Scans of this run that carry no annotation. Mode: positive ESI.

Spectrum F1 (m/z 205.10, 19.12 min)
56.94; 999

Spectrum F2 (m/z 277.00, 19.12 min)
277.05; 999 | 112.94; 638 | 55.03; 223

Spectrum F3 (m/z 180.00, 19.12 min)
53.92; 999

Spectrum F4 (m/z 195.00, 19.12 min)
194.99; 279 | 167.01; 129 | 166.99; 517 | 148.99; 488 | 120.97; 330 | 95.00; 999 | 93.02; 96 | 92.99; 193 | 77.00; 926 | 65.01; 202 | 51.00; 553

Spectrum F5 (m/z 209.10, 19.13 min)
209.06; 999 | 181.01; 323 | 163.07; 77 | 114.04; 128 | 109.05; 125 | 107.04; 497 | 105.03; 246 | 100.91; 60 | 97.06; 118 | 97.02; 237 | 96.05; 177 | 95.04; 586 | 93.02; 261 | 91.01; 573 | 81.03; 492 | 79.02; 374 | 72.01; 204 | 70.03; 101 | 67.02; 817 | 66.01; 195 | 59.01; 185 | 55.03; 267 | 54.99; 223 | 53.01; 219

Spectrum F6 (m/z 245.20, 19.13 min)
107.04; 541 | 91.02; 999 | 91.01; 999 | 84.05; 960 | 74.90; 906 | 67.02; 857 | 56.03; 784 | 55.02; 388

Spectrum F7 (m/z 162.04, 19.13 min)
162.05; 125 | 162.04; 999 | 91.01; 281 | 84.92; 362 | 57.91; 224 | 56.02; 73

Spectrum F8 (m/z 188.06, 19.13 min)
187.98; 174 | 187.97; 999 | 106.01; 587 | 93.01; 947 | 92.00; 61 | 67.01; 104

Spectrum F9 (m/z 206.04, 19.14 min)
56.94; 999

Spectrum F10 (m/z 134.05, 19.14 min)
92.86; 543 | 77.00; 297 | 74.89; 683 | 64.89; 999 | 51.00; 80

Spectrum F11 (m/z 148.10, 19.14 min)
148.03; 999 | 88.91; 258 | 77.00; 240 | 61.90; 431

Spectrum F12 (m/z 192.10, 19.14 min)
65.01; 999

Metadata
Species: Homo sapiens
Acquired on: ABI Sciex 5600 TripleTOF
Material: serum
Method: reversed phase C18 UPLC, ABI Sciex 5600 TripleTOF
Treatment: standardized isocaloric diet
Time: 4 weeks on diet
Sample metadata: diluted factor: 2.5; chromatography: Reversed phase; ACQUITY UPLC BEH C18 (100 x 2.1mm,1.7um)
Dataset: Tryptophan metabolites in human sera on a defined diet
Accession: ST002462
